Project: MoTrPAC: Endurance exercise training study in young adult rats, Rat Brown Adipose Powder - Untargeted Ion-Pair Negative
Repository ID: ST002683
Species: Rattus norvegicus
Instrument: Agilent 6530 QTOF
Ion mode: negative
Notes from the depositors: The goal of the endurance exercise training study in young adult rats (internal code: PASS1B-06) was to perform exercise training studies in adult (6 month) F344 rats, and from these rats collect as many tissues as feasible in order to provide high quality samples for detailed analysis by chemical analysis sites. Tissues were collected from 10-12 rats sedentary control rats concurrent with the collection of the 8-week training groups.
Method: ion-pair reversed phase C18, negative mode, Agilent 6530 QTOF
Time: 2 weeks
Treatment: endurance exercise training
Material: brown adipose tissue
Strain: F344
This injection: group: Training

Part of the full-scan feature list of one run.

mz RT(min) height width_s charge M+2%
833.048 13.34 3.0e3 27 - -
823.046 13.34 3.0e3 23 - -
525.019 13.34 2.9e3 18 - -
867.058 13.34 2.6e3 40 - -
493.016 13.34 2.5e3 16 - -
584.036 13.34 2.3e3 30 - -
600.030 13.34 2.3e3 35 - -
465.008 13.34 2.2e3 20 - -
883.055 13.34 2.2e3 20 - -
590.039 13.34 2.2e3 6 - -
639.036 13.36 4.9e3 22 - -
637.031 13.36 4.8e3 16 - -
645.029 13.36 4.6e3 60 - -
761.044 13.36 4.3e3 52 - -
611.030 13.36 4.2e3 55 - -
781.040 13.36 3.6e3 28 - -
839.049 13.36 2.8e3 35 - -
620.037 13.36 2.6e3 31 - -
859.053 13.36 2.6e3 24 - -
873.058 13.36 2.5e3 23 - -
574.022 13.36 2.4e3 20 - -
600.022 13.36 2.2e3 27 - -
744.052 13.36 2.2e3 21 - -
627.030 13.37 4.6e3 59 - -
771.043 13.37 4.5e3 53 - -
495.014 13.37 3.6e3 24 - -
660.039 13.37 3.0e3 43 - -
594.034 13.37 2.7e3 29 - -
662.038 13.37 2.7e3 42 - -
608.033 13.37 2.7e3 17 - -
564.033 13.37 2.5e3 11 - -
714.042 13.37 2.5e3 6 - -
560.027 13.37 2.3e3 18 - -
684.045 13.37 2.3e3 9 - -
580.037 13.37 2.2e3 33 - -
582.034 13.37 2.2e3 13 - -
629.030 13.39 4.7e3 48 - -
709.036 13.39 4.6e3 59 - -
811.057 13.39 3.3e3 35 - -
508.253 13.39 3.0e3 4 - -
497.014 13.39 2.8e3 18 - -
501.012 13.39 2.7e3 19 - -
853.056 13.39 2.6e3 29 - -
564.029 13.39 2.6e3 56 - -
654.047 13.39 2.3e3 14 - -
726.047 13.39 2.2e3 7 - -
601.026 13.41 6.4e3 41 - -
637.021 13.41 5.2e3 39 - -
753.044 13.41 4.5e3 43 - -
599.023 13.41 4.4e3 53 - -
635.026 13.41 4.1e3 16 - -
641.035 13.41 4.0e3 29 - -
533.016 13.41 3.3e3 20 - -
539.014 13.41 2.9e3 19 - -
578.036 13.41 2.5e3 36 - -
451.006 13.41 2.2e3 20 - -
537.018 13.42 5.0e3 36 - -
643.027 13.42 4.4e3 28 - -
595.027 13.42 4.1e3 55 1 -
847.059 13.42 3.2e3 43 - -
672.043 13.42 3.0e3 26 - -
843.058 13.42 2.9e3 31 - -
837.047 13.42 2.8e3 32 - -
851.052 13.42 2.7e3 32 - -
489.008 13.42 2.6e3 24 - -
656.045 13.42 2.4e3 20 - -
762.041 13.42 2.1e3 19 - -
665.034 13.44 5.6e3 42 - -
587.018 13.44 5.3e3 39 - -
675.035 13.44 5.0e3 45 1 104
737.042 13.44 5.0e3 50 - -
569.025 13.44 4.9e3 50 - -
643.035 13.44 4.9e3 32 - -
679.036 13.44 4.9e3 49 - -
707.037 13.44 4.7e3 49 - -
657.034 13.44 4.5e3 45 - -
763.041 13.44 4.5e3 52 - -
759.040 13.44 4.5e3 55 - -
585.027 13.44 3.8e3 39 - -
815.053 13.44 3.6e3 36 - -
591.020 13.44 3.6e3 40 - -
503.013 13.44 3.1e3 33 - -
612.032 13.44 3.1e3 31 - -
642.042 13.44 3.0e3 54 - -
628.035 13.44 2.9e3 35 - -
624.036 13.44 2.6e3 27 - -
608.041 13.44 2.5e3 8 - -
686.042 13.44 2.3e3 27 - -
718.041 13.44 2.2e3 46 - -
570.021 13.44 2.2e3 11 - -
766.044 13.44 2.0e3 9 - -
514.285 13.46 9.8e3 5 1 -
651.028 13.46 5.8e3 39 - -
458.240 13.46 4.7e3 6 - -
775.043 13.46 4.7e3 38 - -
659.034 13.46 4.7e3 53 - -
615.031 13.46 4.7e3 37 - -
755.044 13.46 4.6e3 40 1 96
583.030 13.46 4.6e3 43 - -
703.037 13.46 4.6e3 51 1 -
781.049 13.46 3.7e3 34 - -
648.033 13.46 3.4e3 47 - -
599.262 13.46 3.2e3 4 - -
449.151 13.46 3.2e3 4 - -
626.033 13.46 3.1e3 35 - -
821.043 13.46 3.1e3 38 - -
614.028 13.46 3.1e3 34 - -
855.055 13.46 2.9e3 39 - -
473.013 13.46 2.8e3 12 - -
849.058 13.46 2.7e3 42 - -
471.007 13.46 2.4e3 5 - -
812.048 13.46 2.2e3 16 - -
636.037 13.46 2.1e3 46 - -
475.007 13.46 2.0e3 13 - -
715.038 13.47 5.9e3 44 1 -
721.042 13.47 5.6e3 44 - -
695.031 13.47 5.6e3 49 - -
735.043 13.47 5.3e3 46 - -
631.025 13.47 5.1e3 38 1 -
689.036 13.47 5.1e3 42 1 102
693.036 13.47 5.0e3 45 1 -
555.354 13.47 4.6e3 4 - -
749.045 13.47 4.6e3 51 - -
649.026 13.47 4.5e3 44 - -
699.033 13.47 4.3e3 49 - -
617.021 13.47 4.3e3 28 - -
892.212 13.47 4.2e3 6 1 -
783.055 13.47 4.2e3 39 - -
779.047 13.47 4.1e3 44 - -
634.036 13.47 3.9e3 23 - -
543.016 13.47 3.6e3 25 - -
819.051 13.47 3.5e3 28 - -
817.058 13.47 3.4e3 34 - -
621.024 13.47 3.3e3 19 - -
835.054 13.47 3.2e3 36 - -
829.056 13.47 3.1e3 35 - -
833.058 13.47 3.0e3 27 - -
541.013 13.47 2.9e3 21 - -
740.046 13.47 2.7e3 32 - -
531.014 13.47 2.7e3 22 1 -
841.050 13.47 2.6e3 42 1 -
857.054 13.47 2.4e3 46 - -
483.007 13.47 2.4e3 9 - -
741.040 13.49 5.7e3 50 - -
713.033 13.49 5.1e3 37 1 -
597.027 13.49 4.8e3 45 - -
791.045 13.49 4.4e3 46 - -
805.048 13.49 4.4e3 45 - -
769.046 13.49 4.1e3 47 1 -
573.017 13.49 3.8e3 12 - -
767.047 13.49 3.7e3 38 - -
559.019 13.49 3.5e3 39 - -
837.060 13.49 3.2e3 22 - -
561.020 13.49 3.2e3 21 - -
730.049 13.49 3.1e3 32 - -
684.038 13.49 2.8e3 33 - -
869.060 13.49 2.8e3 67 - -
865.060 13.49 2.7e3 49 - -
804.053 13.49 2.1e3 26 - -
883.064 13.49 2.1e3 9 1 81
316.921 13.51 1.0e4 32 - -
619.023 13.51 5.7e3 34 - -
663.029 13.51 5.0e3 51 - -
687.031 13.51 5.0e3 48 - -
655.029 13.51 4.9e3 58 - -
745.034 13.51 4.6e3 49 1 109
789.047 13.51 4.6e3 43 - -
681.028 13.51 4.5e3 49 - -
673.035 13.51 4.5e3 34 1 -
557.016 13.51 3.9e3 15 - -
807.050 13.51 3.9e3 31 1 -
607.029 13.51 3.8e3 11 - -
671.035 13.51 3.7e3 57 - -
799.054 13.51 3.4e3 23 - -
571.022 13.51 3.2e3 14 1 -
738.049 13.51 2.8e3 35 - -
527.013 13.51 2.7e3 16 - -
861.059 13.51 2.4e3 47 - -
778.057 13.51 2.4e3 5 - -
633.031 13.52 5.4e3 36 - -
629.022 13.52 5.2e3 13 1 -
723.039 13.52 5.0e3 53 - -
739.042 13.52 4.7e3 37 - -
773.044 13.52 4.6e3 49 - -
667.031 13.52 4.1e3 50 - -
785.049 13.52 4.0e3 49 - -
551.016 13.52 3.9e3 25 - -
797.051 13.52 3.8e3 32 - -
646.031 13.52 3.2e3 46 - -
706.045 13.52 3.0e3 46 - -
825.052 13.52 2.9e3 48 - -
831.053 13.52 2.8e3 50 - -
732.041 13.52 2.5e3 25 - -
802.051 13.52 2.3e3 21 - -
782.057 13.52 2.3e3 33 - -
521.009 13.52 2.3e3 20 - -
859.069 13.52 2.0e3 13 - -
527.297 13.54 5.5e3 5 1 -
625.031 13.54 4.6e3 49 - -
757.048 13.54 4.6e3 10 - -
661.036 13.54 4.5e3 36 - -
777.041 13.54 4.5e3 51 - -
751.042 13.54 4.4e3 38 - -
565.022 13.54 3.8e3 23 - -
577.017 13.54 3.5e3 24 - -
754.050 13.54 3.1e3 38 - -
670.042 13.54 2.9e3 33 - -
598.033 13.54 2.8e3 36 - -
644.032 13.54 2.7e3 28 - -
495.007 13.54 2.6e3 16 - -
750.056 13.54 2.4e3 25 - -
578.030 13.54 2.4e3 15 - -
812.040 13.54 2.1e3 30 - -
697.038 13.56 5.2e3 39 1 -
464.301 13.56 4.8e3 5 - -
711.036 13.56 4.4e3 46 - -
641.026 13.56 4.1e3 22 - -
803.048 13.56 4.1e3 44 - -
813.050 13.56 3.2e3 53 - -
722.045 13.56 3.0e3 21 - -
772.050 13.56 2.9e3 47 - -
519.020 13.56 2.8e3 9 - -
727.034 13.57 6.1e3 53 - -
231.944 13.57 5.8e3 100 - -
719.035 13.57 5.0e3 50 1 -
729.039 13.57 5.0e3 46 - -
765.044 13.57 4.6e3 43 - -
685.035 13.57 4.3e3 48 - -
615.021 13.57 4.2e3 19 - -
793.049 13.57 3.7e3 52 1 96
583.016 13.57 3.5e3 24 1 -
809.050 13.57 3.4e3 20 - -
658.041 13.57 3.0e3 46 - -
545.016 13.57 2.9e3 14 - -
702.047 13.57 2.8e3 8 - -
784.058 13.57 2.6e3 23 - -
656.043 13.57 2.5e3 23 - -
640.040 13.57 2.4e3 36 - -
672.047 13.57 2.4e3 13 - -
845.065 13.57 2.3e3 19 - -
447.134 13.59 7.1e3 6 - -
669.030 13.59 5.5e3 47 - -
725.037 13.59 4.9e3 49 - -
787.048 13.59 4.2e3 46 - -
623.024 13.59 3.9e3 45 - -
823.051 13.59 3.8e3 21 - -
510.130 13.59 3.6e3 4 - -
616.025 13.59 3.2e3 18 - -
710.042 13.59 3.2e3 38 - -
664.033 13.59 3.1e3 43 - -
692.045 13.59 2.9e3 41 - -
736.048 13.59 2.8e3 51 - -
668.032 13.59 2.4e3 12 - -
475.000 13.59 2.1e3 22 - -
683.033 13.61 5.7e3 47 - -
743.042 13.61 4.6e3 39 - -
605.018 13.61 4.6e3 42 - -
532.110 13.61 3.1e3 4 - -
680.041 13.61 3.1e3 29 - -
650.027 13.61 2.8e3 44 - -
634.028 13.61 2.6e3 17 - -
768.049 13.61 2.4e3 23 - -
481.000 13.61 2.1e3 12 - -
733.039 13.62 5.2e3 46 1 -
731.035 13.62 4.3e3 49 - -
585.014 13.62 3.5e3 26 - -
652.038 13.62 2.9e3 43 - -
712.042 13.62 2.8e3 31 - -
694.042 13.62 2.7e3 38 - -
792.051 13.62 2.6e3 44 - -
529.015 13.62 2.5e3 14 - -
664.355 13.62 2.1e3 7 - -
445.199 13.64 4.8e3 5 - -
571.015 13.64 3.5e3 16 - -
708.044 13.64 3.3e3 32 - -
758.051 13.64 3.1e3 30 - -
752.048 13.64 2.8e3 45 - -
700.037 13.64 2.6e3 49 - -
732.049 13.64 2.4e3 19 - -
810.060 13.64 2.4e3 21 - -
823.063 13.64 2.3e3 5 - -
800.058 13.64 2.3e3 40 - -
686.047 13.64 2.2e3 11 - -
624.026 13.64 2.2e3 10 - -
592.032 13.64 2.1e3 6 - -
820.058 13.64 2.1e3 17 - -
62.988 13.64 2.0e3 12 - -
688.038 13.66 3.1e3 34 - -
728.043 13.66 3.1e3 43 - -
671.039 13.66 3.0e3 9 - -
766.052 13.66 2.9e3 39 - -
742.045 13.66 2.9e3 39 - -
513.009 13.66 2.8e3 24 - -
776.049 13.66 2.7e3 27 - -
430.292 13.66 2.7e3 8 - -
784.049 13.66 2.4e3 7 - -
798.057 13.66 2.2e3 33 - -
911.005 13.66 2.0e3 27 - -
1166.696 13.67 6.2e3 45 - -
473.267 13.67 2.7e3 5 - -
770.055 13.67 2.7e3 31 - -
762.049 13.67 2.7e3 30 - -
750.051 13.67 2.2e3 25 - -
780.050 13.67 2.2e3 41 - -
996.741 13.69 9.4e3 51 - -
1081.719 13.69 8.1e3 45 - -
362.159 13.69 7.8e3 4 - -
701.034 13.69 5.2e3 46 - -
359.185 13.69 4.5e3 4 - -
565.013 13.69 3.1e3 14 1 -
678.039 13.69 3.0e3 46 - -
459.093 13.69 2.6e3 4 - -
818.055 13.69 2.6e3 6 - -
806.057 13.69 2.4e3 34 - -
774.048 13.69 2.4e3 33 - -
708.034 13.69 2.2e3 8 - -
668.034 13.69 2.2e3 11 - -
836.056 13.69 2.1e3 46 - -
673.029 13.71 3.6e3 14 1 -
607.024 13.71 3.1e3 15 1 -
676.042 13.71 3.0e3 18 - -
724.045 13.71 2.9e3 43 - -
760.049 13.71 2.8e3 31 - -
744.053 13.71 2.6e3 13 - -
525.009 13.71 2.4e3 27 - -
826.048 13.71 2.3e3 37 - -
851.064 13.71 2.1e3 24 1 -
617.014 13.72 3.2e3 15 - -
682.032 13.72 2.6e3 51 - -
854.068 13.72 2.2e3 11 - -
824.061 13.72 2.1e3 42 - -
726.042 13.74 3.0e3 28 - -
764.047 13.74 2.4e3 36 - -
816.059 13.74 2.2e3 41 - -
437.255 13.74 2.2e3 4 - -
839.050 13.74 2.1e3 16 - -
537.343 13.76 1.0e4 5 1 -
613.019 13.76 3.1e3 13 - -
696.037 13.76 2.9e3 50 - -
788.058 13.76 2.5e3 39 - -
533.009 13.76 2.3e3 10 - -
553.016 13.76 2.2e3 8 - -
818.060 13.76 2.2e3 26 - -
768.057 13.76 2.0e3 7 - -
838.543 13.77 9.2e3 5 1 -
525.343 13.77 5.6e3 4 - -
796.497 13.77 5.0e3 5 1 -
641.015 13.77 3.1e3 14 - -
445.303 13.77 2.7e3 4 - -
918.227 13.77 2.6e3 9 1 -
778.051 13.77 2.4e3 15 - -
784.062 13.77 2.4e3 20 - -
557.007 13.77 2.3e3 8 - -
567.389 13.77 2.1e3 4 - -
820.065 13.77 2.0e3 14 - -
515.315 13.79 5.5e3 4 - -
621.362 13.79 5.3e3 4 - -
141.017 13.79 4.9e3 7 - -
782.480 13.79 3.6e3 5 1 -
774.053 13.79 2.9e3 26 - -
607.012 13.79 2.8e3 12 - -
595.014 13.79 2.8e3 13 - -
786.055 13.79 2.5e3 48 - -
801.056 13.79 2.5e3 11 - -
804.061 13.79 2.5e3 29 - -
541.007 13.79 2.4e3 12 - -
830.060 13.79 2.2e3 44 - -
642.032 13.79 2.2e3 19 - -
810.051 13.79 2.2e3 21 - -
790.051 13.81 2.6e3 41 - -
802.061 13.81 2.4e3 14 - -
580.392 13.81 2.4e3 11 - -
698.033 13.81 2.3e3 12 - -
868.064 13.82 4.6e3 57 - -
323.186 13.82 4.6e3 4 - -
712.413 13.82 3.0e3 8 - -
639.022 13.82 2.6e3 7 - -
625.021 13.82 2.4e3 10 - -
756.048 13.82 2.3e3 17 - -
988.269 13.84 5.9e3 6 1 -
964.270 13.84 4.6e3 6 1 -
748.050 13.84 2.4e3 14 - -
496.305 13.86 6.0e3 6 1 -
791.043 13.86 2.7e3 12 - -
776.054 13.86 2.3e3 19 - -
699.020 13.86 2.2e3 13 - -
822.062 13.86 2.2e3 26 - -
551.002 13.86 2.0e3 14 - -
742.039 13.87 2.2e3 12 - -
672.042 13.87 2.2e3 6 - -
673.015 13.87 2.1e3 14 - -
287.122 13.89 1.0e4 4 1 -
473.220 13.89 4.5e3 20 - -
514.237 13.89 2.8e3 5 - -
514.359 13.89 2.7e3 4 - -
1109.066 13.89 2.1e3 11 - -
735.038 13.89 2.1e3 7 - -
492.258 13.91 4.5e3 4 - -
695.023 13.91 2.7e3 7 - -
665.021 13.91 2.3e3 8 1 -
